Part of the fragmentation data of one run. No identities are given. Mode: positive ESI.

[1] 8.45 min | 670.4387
670.4387:100 175.1382:6 117.0952:5 447.2646:4 233.1804:4 563.3464:4 447.2906:4 641.9357:4 389.2512:3 505.3221:3 641.4420:3 331.1744:2 115.0801:2 621.3775:2 642.4584:2 117.0601:2 157.1094:2 175.1036:2

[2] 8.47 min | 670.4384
670.4399:100 117.0958:5 175.1373:5 641.4404:5 313.2058:4 563.3346:3 117.0598:3 389.2270:3 447.2589:3 233.1803:3 389.2551:3 157.1075:3 505.3181:2 447.3046:2 641.9350:2 564.3519:2 650.4189:2 81.0331:2

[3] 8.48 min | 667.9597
665.0972:100 665.4335:77 664.7659:73 664.4551:48 665.7643:28 157.1264:21 175.1374:21 389.2183:21 117.0947:19 664.9506:19 447.2560:19 389.2523:18 447.2915:18 505.2981:16 331.2099:16 621.3839:13 108.0921:13 233.1745:13

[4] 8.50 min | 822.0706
117.0953:100 175.1365:83 133.0914:42 233.1786:35 87.0506:28 186.1301:28 697.4337:26 820.5271:25 115.0802:23 447.2955:23 157.1243:23 756.4831:18 157.1095:18 755.4866:17 813.5129:17 389.2549:17 291.2191:17 563.3802:17

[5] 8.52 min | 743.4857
743.4864:100 117.0967:11 175.1380:7 447.2954:7 389.2506:5 505.3343:5 419.2255:5 233.1781:4 313.2035:4 186.1271:4 331.2121:4 115.0813:4 477.2680:4 157.1086:4 87.0511:3 563.3776:3 159.1447:3 108.0917:3

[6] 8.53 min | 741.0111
737.4971:100 175.1385:94 117.0966:70 438.2956:56 233.1800:55 447.2968:54 115.0800:53 563.3826:51 108.0916:48 389.2551:44 157.1112:40 709.4478:38 409.2710:38 679.4567:37 313.2026:35 291.2249:34 467.3094:33 505.3471:32

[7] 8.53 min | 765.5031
765.5068:100 117.0962:15 175.1394:10 389.2539:9 447.2944:9 233.1799:8 115.0807:8 313.2014:6 157.1081:6 563.3806:5 505.3345:5 753.4677:5 331.2130:4 695.4221:4 621.4227:4 637.3751:4 186.1265:4 521.2931:3

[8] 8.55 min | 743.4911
743.4874:100 117.0956:11 175.1369:9 505.3367:7 389.2496:7 447.2913:7 233.1796:6 157.1280:5 115.0800:5 157.1080:4 313.1946:4 651.3915:4 186.1282:4 593.3580:4 331.2123:3 419.2295:3 563.3821:3 438.2916:3

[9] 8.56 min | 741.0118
737.4973:100 175.1376:85 117.0954:82 563.3762:54 447.2916:47 438.2907:44 389.2542:41 496.8298:36 621.4114:36 679.4666:34 467.3108:32 496.3372:31 186.1283:31 738.5019:28 380.2501:26 525.3514:26 157.1269:25 736.9912:23

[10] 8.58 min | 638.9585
635.7482:100 636.0803:69 175.1373:46 635.4072:45 505.3373:41 117.0963:40 389.2552:38 447.2921:34 636.4187:30 563.3772:23 331.2156:15 157.1250:15 636.7515:15 233.1810:14 387.2394:13 99.0844:11 621.4106:11 186.1293:11

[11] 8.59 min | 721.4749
721.4772:100 117.0963:10 175.1367:5 233.1760:4 375.1971:3 389.2513:3 89.0650:3 313.2029:3 491.2834:3 505.3392:3 717.9885:3 549.3325:3 607.3673:3 161.0835:3 371.2425:2 279.2358:2 665.4124:2 157.1118:2

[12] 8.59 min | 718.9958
117.0957:100 715.4875:86 175.1380:56 157.1268:54 389.2536:54 99.0860:48 433.2430:45 505.3306:35 115.0767:32 291.2203:31 371.2386:30 716.0015:30 549.3198:29 717.4421:29 313.1985:27

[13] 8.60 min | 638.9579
636.0820:100 635.7438:72 117.0966:56 505.3370:52 635.4194:45 389.2476:45 447.2971:43 175.1371:38 636.4148:33 621.4227:31 157.1071:27 313.2010:25 563.3766:25 637.4374:25 636.7485:16 331.2107:16 87.0491:15 255.1624:15

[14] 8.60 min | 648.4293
648.4284:100 612.9116:25 612.4148:23 117.0960:17 447.2970:11 175.1372:10 613.4239:10 157.1266:7 563.3757:7 645.7529:5 505.3329:5 461.2791:5 389.2486:5 645.0862:5 645.4614:5 97.0718:5

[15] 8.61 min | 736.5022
736.4952:100 117.0961:11 389.2493:10 175.1363:10 447.2950:9 157.1268:8 380.2481:8 505.3354:7 233.1780:6 313.2002:5 699.4572:5 99.0825:5 496.8327:4 579.3759:4 732.9643:4 438.2885:4 115.0819:4 157.1058:4

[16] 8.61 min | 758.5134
758.5101:100 175.1363:13 117.0964:10 157.1094:8 447.2857:4 233.1776:4 449.2714:4 389.2515:4 681.4431:4 623.3987:4 505.3323:4 739.4808:4 682.4407:3 563.3835:3 99.0846:3 679.4635:3 438.2942:2 158.0997:2

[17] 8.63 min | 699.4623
699.4600:100 117.0964:6 175.1353:6 389.2552:4 670.4501:4 133.0903:4 117.0600:4 563.3446:4 621.3849:3 157.1292:3 696.2238:3 447.2953:3 670.9610:3 679.4520:2 505.3019:2 447.2550:2 696.4501:2 186.1327:2

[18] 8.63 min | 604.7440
447.2931:100 389.2535:58 117.0939:51 437.2375:42 563.3750:41 233.1746:38 553.3174:35 175.1347:33 491.2979:32 554.3246:31 505.3383:31 133.0907:29 371.2505:24 506.3432:24

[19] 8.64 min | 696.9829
117.0968:100 175.1369:98 505.3074:47 389.2159:47 157.1286:43 186.1273:41 670.4727:40 133.0891:39 447.2907:38 117.0603:36 563.3442:31 306.2796:29 621.3965:28 115.0806:28 175.1030:27 679.4274:25 157.1053:25 693.4691:24

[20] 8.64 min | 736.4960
736.4984:100 117.0954:14 175.1373:11 233.1783:11 313.2019:8 389.2542:8 463.2865:6 621.4170:6 521.3330:6 99.0846:5 157.1270:5 732.9659:5 679.4657:5 505.3345:5 438.2855:5 447.2914:4 380.2417:4 176.1398:4

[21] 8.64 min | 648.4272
648.4301:100 612.4123:39 645.4164:31 645.0851:24 612.9171:19 157.1272:15 117.0958:13 175.1384:11 133.0901:10 613.4233:9 389.2468:8 563.3829:8 233.1762:7 447.2967:7 644.7498:7 646.0837:6 409.2805:6 421.2506:6

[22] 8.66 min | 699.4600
699.4617:100 117.0949:5 696.2160:5 447.2914:5 447.2566:5 99.0859:4 175.1375:4 233.1813:4 117.0606:4 563.3598:3 505.3042:3 389.2200:3 157.1085:3 670.4551:3 313.2004:2 331.2172:2 505.3375:2 621.3829:2

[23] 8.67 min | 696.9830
693.4753:100 117.0970:67 693.9737:56 157.1245:41 108.0892:37 389.2159:36 447.2631:34 389.2502:33 679.4279:31 233.1785:28 133.0911:25 175.1353:24 306.2926:24 670.4499:22 291.1813:21 523.3135:21 186.1270:20

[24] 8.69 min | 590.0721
117.0958:100 447.2931:90 389.2495:89 509.2921:51 371.2441:48 469.2939:48 451.2651:45 563.3844:41 568.3398:39 587.4186:39 87.0492:37 429.2824:37 99.0873:36 166.0976:35 175.1374:34 393.2082:34 498.3177:34 133.0884:33

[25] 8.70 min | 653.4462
117.0952:100 133.0905:81 89.0657:67 177.1211:53 625.3862:50 650.4338:49 115.0806:45 175.1358:45 87.0483:43 99.0888:40 465.2666:39 173.1064:39 380.2473:36 609.3903:33 389.2539:32

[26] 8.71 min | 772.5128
772.5088:100 117.0962:9 175.1370:9 389.2565:6 233.1765:6 563.3719:5 186.1274:4 621.4229:4 115.0803:4 535.3119:4 419.2266:4 447.2977:4 108.0930:3 157.1274:3 157.1093:3 709.4350:3 99.0863:3 215.1507:3

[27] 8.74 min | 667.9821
117.0961:100 175.1378:73 447.2943:60 389.2516:47 505.3372:44 563.3741:38 233.1785:32 331.2078:31 621.4240:23 157.1267:22 448.2961:21 133.0889:21 506.3416:20 622.4197:20 313.2023:19 99.0838:18 157.1075:17 87.0487:15

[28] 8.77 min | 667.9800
117.0964:100 389.2524:96 447.2960:75 175.1378:68 505.3338:54 563.3767:51 621.4217:36 233.1780:33 157.1247:30 371.2411:24 448.2928:24 664.7681:23 664.4247:22 665.0839:22 313.2010:20 331.2111:18 186.1289:17 390.2541:17

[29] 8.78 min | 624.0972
622.0299:100 117.0956:41 447.2943:23 621.4191:22 563.3737:21 133.0922:19 115.0810:19 389.2530:17 157.1256:15 233.1791:15 491.3111:15 99.0868:14 331.2150:13 177.1172:11 313.2017:11 89.0655:10 521.3275:10 175.1339:10

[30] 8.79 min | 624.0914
622.0282:100 563.3785:39 117.0963:31 389.2462:29 175.1361:26 505.3315:25 447.2882:23 437.2360:19 621.4097:18 177.1152:18 115.0821:17 433.2678:17 331.2121:16 89.0651:16 553.3214:16 375.2346:16 611.3583:14 87.0489:12

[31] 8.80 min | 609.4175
117.0949:100 133.0882:80 606.3907:76 447.2939:69 175.1364:62 115.0819:56 371.2434:56 419.2638:44 99.0876:39 505.3084:38 565.3521:37 567.3337:36 556.3524:35 563.3745:34 177.1176:33 377.2181:31 545.3767:31 527.8337:31

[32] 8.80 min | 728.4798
728.4821:100 175.1376:9 117.0972:8 389.2215:7 233.1782:7 389.2546:5 679.4203:5 505.3365:5 563.3741:5 621.3781:4 99.0860:4 186.1260:4 89.0634:4 505.2959:3 157.1241:3 447.2963:3 87.0502:3 117.0565:3

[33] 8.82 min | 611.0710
611.0683:100 447.2944:15 505.3334:13 389.2500:12 117.0959:11 313.2019:8 331.2065:7 567.3378:7 563.3757:6 115.0818:6 175.1356:5 371.2362:5 157.1079:5 393.2129:5 133.0897:4 197.1170:4 188.1068:4 99.0839:4

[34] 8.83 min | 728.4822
728.4811:100 175.1372:11 117.0955:10 447.2870:8 157.1257:7 389.2510:6 621.4135:6 505.3368:5 331.2090:5 679.4444:4 313.1984:4 505.3010:4 233.1770:4 117.0591:4 703.4565:4 389.2196:3 563.3786:3 699.4848:3

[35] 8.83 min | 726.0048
175.1364:100 117.0951:73 722.5029:46 99.0843:42 157.1263:41 186.1265:40 447.2636:37 621.4062:36 115.0799:35 703.7991:34 87.0499:32 389.2489:32 313.2015:29 679.4237:28 563.3436:27 487.3291:26 233.1807:24 723.5009:23

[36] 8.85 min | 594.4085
447.2899:100 505.3345:91 389.2478:88 117.0956:84 175.1364:64 133.0923:47 313.2012:45 581.3523:44 407.2287:39 144.0807:38 89.0654:37 563.3762:36 233.1796:36 591.3804:36 592.1357:34 433.2771:34 331.2160:32 418.2591:31

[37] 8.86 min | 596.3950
596.3929:100 447.2910:20 389.2516:10 563.3808:10 505.3317:9 581.3459:9 117.0967:8 313.2061:8 331.2012:8 157.1254:7 133.0904:6 523.3134:6 465.2655:5 349.1859:5 564.3751:5 476.3004:5 593.3874:5 389.7413:5

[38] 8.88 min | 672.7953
670.4587:100 670.9596:65 669.4424:13 669.9523:13 133.0918:7 669.7592:6 175.1381:6 347.2086:5 419.2598:5 177.1172:4 623.4034:4 144.0817:4 115.0798:4 89.0655:4 639.3896:4 671.2071:4 447.2904:3 507.3149:3

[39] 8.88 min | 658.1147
117.0949:100 133.0904:86 655.4271:52 177.1166:47 89.0646:44 175.1384:39 157.1284:37 99.0857:33 115.0780:32 655.0977:32 151.0879:30 505.3398:30 609.3768:28 595.3607:28 563.3874:27 654.7697:25 377.2225:25 233.1778:24

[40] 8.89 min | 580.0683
505.3409:100 117.0953:98 175.1397:71 389.2537:70 331.2174:66 447.2935:64 299.1441:60 363.2036:48 563.3651:46 313.1982:39 81.0390:36 87.0485:35 133.0941:35 564.3722:35 233.1867:34 454.2956:33 512.3245:32 89.0662:30

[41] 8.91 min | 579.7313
299.1397:100 447.2967:86 117.0977:71 389.2500:68 512.3296:44 363.1978:42 505.3387:38 563.3809:37 576.7093:36 483.2986:35 175.1356:35 425.2614:35 313.2009:34 506.3486:34 454.2887:33 371.2388:28 331.2183:27 576.3749:27

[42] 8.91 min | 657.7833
117.0969:100 177.1186:62 133.0897:54 175.1367:48 505.3358:43 655.4278:37 389.2509:36 447.2895:33 99.0857:32 432.2700:31 595.3696:31 563.3839:29 195.1288:28 157.1249:27 425.2582:26 463.2971:26 609.3842:26 367.2220:26

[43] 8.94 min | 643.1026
117.0959:100 175.1385:73 87.0491:69 505.3302:58 447.2946:58 177.1161:57 133.0897:55 563.3763:54 233.1781:50 89.0628:47 99.0859:47 640.4130:43 81.0350:40 551.3419:37 609.3828:37 641.4312:35 463.2949:34 313.2017:33

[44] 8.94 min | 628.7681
117.0953:100 175.1369:65 133.0904:63 625.4100:60 625.7352:54 623.3957:49 89.0660:44 157.1324:44 177.1165:43 505.3378:43 593.3961:42 419.2661:33 405.2471:32 391.2313:32 103.0427:31 435.2603:31 99.0859:31 565.3530:30

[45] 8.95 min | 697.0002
447.2951:100 505.3340:77 117.0961:70 175.1372:65 389.2542:58 233.1787:44 563.3757:44 621.4160:40 679.4585:36 99.0857:32 157.1236:31 313.2019:29 115.0789:29 448.2950:28 87.0493:22 186.1274:21 506.3459:21 331.2072:20

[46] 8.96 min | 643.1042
117.0959:100 447.2923:63 133.0904:62 563.3834:60 505.3359:58 433.2768:50 87.0492:49 89.0648:47 175.1378:47 607.4003:44 491.3178:43 549.3502:42 389.2532:41 611.3646:37 640.4156:36 621.4142:34 157.1267:34 371.2416:33

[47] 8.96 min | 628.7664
117.0958:100 133.0901:100 447.2923:68 157.1275:57 115.0806:56 175.1375:51 389.2507:50 177.1160:49 313.2026:48 89.0673:45 563.3810:43 449.2761:43 505.3362:42 625.3931:36 565.3486:33 99.0851:32 625.7402:32 593.3859:31

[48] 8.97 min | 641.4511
505.3372:100 117.0977:95 389.2517:89 447.2942:88 133.0915:87 621.4292:82 313.2025:77 175.1370:77 99.0850:75 563.3796:74 637.9341:74 233.1780:72 87.0483:72 157.1266:69 437.2375:51 611.3642:51 638.1762:50 639.9003:50

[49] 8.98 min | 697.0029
117.0964:100 447.2926:99 175.1380:71 389.2535:71 505.3394:70 621.4182:56 693.4559:55 693.7973:47 233.1793:46 694.1265:43 563.3795:40 331.2119:39 371.2444:38 99.0850:35 448.2962:32 313.1995:30 679.4619:28 157.1277:28

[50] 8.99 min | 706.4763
706.4687:100 175.1370:61 117.0945:41 133.0913:31 115.0797:21 157.1266:20 99.0847:20 670.4617:19 233.1749:18 184.0768:17 403.2417:17 333.1940:15 89.0666:14 703.4574:14 667.4214:14 696.4611:14 519.3163:13 87.0503:13

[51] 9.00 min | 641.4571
117.0970:100 447.2932:85 639.4094:83 639.7422:66 175.1373:56 133.0891:51 505.3369:48 177.1171:46 615.7380:44 637.9431:44 233.1766:42 563.3787:37 144.0814:36 621.4186:35 371.2399:33 87.0498:32 157.1226:31 549.3428:30

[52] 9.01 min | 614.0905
611.8932:100 611.3890:99 117.0963:53 355.0728:49 612.3989:35 447.2907:34 389.2553:29 87.0486:24 223.0661:23 115.0795:23 505.3374:22 563.3618:21 99.0857:20 175.1357:19 299.0653:18 433.2791:16 371.2413:16 349.1833:14

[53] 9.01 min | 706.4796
706.4703:100 117.0955:99 133.0906:79 175.1369:66 184.0780:51 177.1153:50 99.0846:49 670.4653:47 115.0817:35 144.0827:31 371.2397:29 233.1807:28 87.0493:27 695.4574:26 463.2900:26 703.4612:25 349.1857:25 437.2361:25

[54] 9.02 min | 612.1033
389.2477:100 117.0955:70 447.2939:69 505.3353:68 355.0742:55 87.0482:39 349.1859:38 610.3950:37 331.2144:34 407.2271:34 610.0631:34 563.3758:33 371.2409:30 175.1362:29 177.1179:29 285.0144:29 479.2828:28 223.0653:27

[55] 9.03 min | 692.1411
117.0969:100 175.1369:67 133.0905:55 233.1761:51 505.3359:48 389.2460:43 563.3749:43 447.2961:43 99.0841:43 115.0811:37 688.7727:35 689.4542:33 89.0656:31 157.1255:31 679.4586:25 377.2206:25 621.4181:25 177.1164:24

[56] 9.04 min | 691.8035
117.0965:100 133.0912:49 447.2935:43 99.0861:39 175.1366:37 505.3376:37 177.1162:36 157.1251:35 87.0497:35 389.2520:30 115.0800:28 144.0815:27 563.3756:22 233.1779:20 391.2308:20 405.2477:19 463.2861:18 89.0650:18

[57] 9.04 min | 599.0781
117.0952:100 447.2929:77 595.3646:74 177.1152:66 175.1372:64 563.3760:62 389.2574:57 133.0915:57 483.3049:49 505.3321:42 233.1776:42 157.1253:39 479.2812:38 87.0498:37 596.3923:37 333.1928:34 351.7283:32 305.1599:30

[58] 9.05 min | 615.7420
615.7416:100 447.2914:19 505.3292:13 389.2511:13 563.3721:11 117.0972:11 331.1984:9 133.0907:8 175.1367:8 349.1888:7 233.1780:7 476.3004:6 612.3942:6 418.2553:6 534.3388:5 115.0798:5 447.7804:5 407.2248:5

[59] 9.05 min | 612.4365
389.2541:100 563.3739:90 447.2921:87 505.3347:75 117.0965:69 175.1366:62 610.4004:58 610.0587:50 349.1864:47 355.0741:46 133.0898:43 418.2549:41 581.3528:40 313.1974:39 223.0675:38 233.1750:30 87.0475:30 331.1964:29

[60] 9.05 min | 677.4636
117.0960:100 674.4448:96 133.0892:91 175.1361:63 674.0974:60 391.2352:53 191.1299:52 177.1151:45 653.4058:45 99.0865:42 349.1866:41 108.0918:41 319.1744:38 233.1780:38 157.1277:37 463.2872:37 651.4325:35 639.4041:35

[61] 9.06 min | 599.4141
117.0957:100 389.2537:91 447.2953:87 505.3346:71 175.1370:65 537.3248:54 363.1987:51 177.1189:45 87.0498:44 133.0900:43 331.2120:42 157.1293:41 233.1782:40 479.2820:39 371.2434:38 596.3766:36 313.2038:33 445.2896:32

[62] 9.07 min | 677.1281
117.0966:100 99.0851:73 133.0902:73 89.0646:60 177.1147:56 674.4417:55 674.2064:54 175.1357:54 87.0507:51 507.3168:47 349.1854:43 667.4333:36 157.1269:35 144.0790:33 463.2929:31 493.2996:31 221.1435:29 347.2063:28

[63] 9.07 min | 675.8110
133.0901:100 175.1365:81 87.0493:76 117.0965:62 177.1181:53 144.0813:47 435.2566:47 579.3716:47 157.1272:45 99.0860:43 674.1102:43 389.2487:42 115.0799:40 349.1887:40 166.0947:36 653.4096:35 674.2036:35 549.3546:35

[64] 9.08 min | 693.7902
693.7898:100 175.1383:17 117.0964:15 389.2574:11 99.0866:10 133.0894:10 115.0812:9 355.2625:9 177.1183:9 505.3427:8 233.1786:8 692.0942:8 447.3016:8 89.0655:8 157.1273:8 621.4146:7 679.4589:7 691.4575:6

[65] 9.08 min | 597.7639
389.2532:100 447.2970:78 595.3864:73 117.0957:71 505.3382:62 133.0919:42 595.6344:38 175.1364:35 367.2221:32 595.7219:30 177.1179:29 421.2410:29 313.2044:28 596.0552:28 331.2100:27 483.3108:25 396.2455:25 448.2973:24

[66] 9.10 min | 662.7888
133.0906:100 175.1364:97 117.0966:94 659.9464:74 659.7665:58 659.4370:54 233.1785:51 651.4330:51 405.2507:47 177.1158:44 99.0862:44 623.3979:43 660.1976:42 89.0643:41 579.3707:40 87.0498:40 607.4080:39 313.2031:38

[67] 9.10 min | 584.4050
447.2931:100 301.1564:76 389.2511:67 175.1357:58 313.2021:54 505.3332:53 582.8716:52 563.3759:50 117.0971:44 582.3696:42 299.1427:37 319.1767:34 551.3441:28 89.0659:27 435.2627:27 331.2147:25 157.1105:25 493.2971:25

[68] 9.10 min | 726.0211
175.1376:100 117.0957:89 233.1788:71 563.3806:64 505.3375:62 157.1272:59 723.1404:57 679.4607:52 447.2936:50 723.4741:48 722.8159:45 389.2531:41 313.2017:37 331.2139:37 115.0805:36 621.4219:36 157.1093:32 99.0858:31

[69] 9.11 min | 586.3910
586.3909:100 301.1572:41 117.0948:13 447.2953:13 505.3344:12 389.2539:11 403.2517:9 584.6209:8 299.1399:7 551.3453:5 371.2429:5 583.3702:5 493.3021:5 151.0902:5 133.0910:5 390.2592:5 175.1370:5 461.2906:4

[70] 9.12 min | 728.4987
728.4991:100 447.2942:9 505.3349:8 117.0962:8 621.4219:7 389.2528:7 175.1376:7 563.3785:5 233.1791:4 679.4600:4 157.1098:4 186.1280:4 313.1986:3 506.3399:3 99.0864:2 87.0504:2 622.4292:2 291.2249:2

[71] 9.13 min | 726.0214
117.0958:100 389.2524:81 175.1367:78 447.2932:68 505.3379:63 563.3766:51 233.1785:50 679.4622:35 621.4194:31 722.8090:30 186.1293:30 157.1265:29 99.0858:28 723.1429:27 157.1095:24 506.3397:23 115.0798:22 448.2950:20

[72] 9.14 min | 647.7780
117.0963:100 175.1382:73 133.0903:70 177.1168:58 505.3382:55 447.2951:54 403.2517:50 645.1013:49 99.0851:46 157.1251:44 433.2769:43 419.2661:41 115.0794:38 621.4175:37 644.7475:37 563.3719:37 87.0501:36 565.3588:35

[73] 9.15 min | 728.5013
728.4991:100 447.2945:9 117.0961:8 505.3363:8 389.2512:8 563.3766:7 175.1365:6 621.4224:6 679.4587:5 233.1785:4 186.1289:3 313.2012:3 99.0859:3 157.1071:2 390.2535:2 331.2129:2 157.1237:2 506.3382:2

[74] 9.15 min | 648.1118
117.0955:100 175.1369:82 133.0906:76 447.2953:75 563.3770:67 491.3185:67 505.3315:57 389.2521:56 115.0807:56 233.1784:56 99.0856:55 331.2151:54 393.2106:49 645.0873:48 621.4208:47 157.1283:44 625.3685:44 433.2746:42

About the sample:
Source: Mus musculus
MS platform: impact
Study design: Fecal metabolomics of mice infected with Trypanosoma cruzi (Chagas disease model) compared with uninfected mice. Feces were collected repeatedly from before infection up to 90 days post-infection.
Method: LC-MS C18 positive ESI, maXis Impact
Infection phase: pre
Treatment: uninfected control
Latitude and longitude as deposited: 32.84 N, 117.26 W
Health: healthy
Material: feces
Extract: 50% methanol
Time: day 0 post-infection
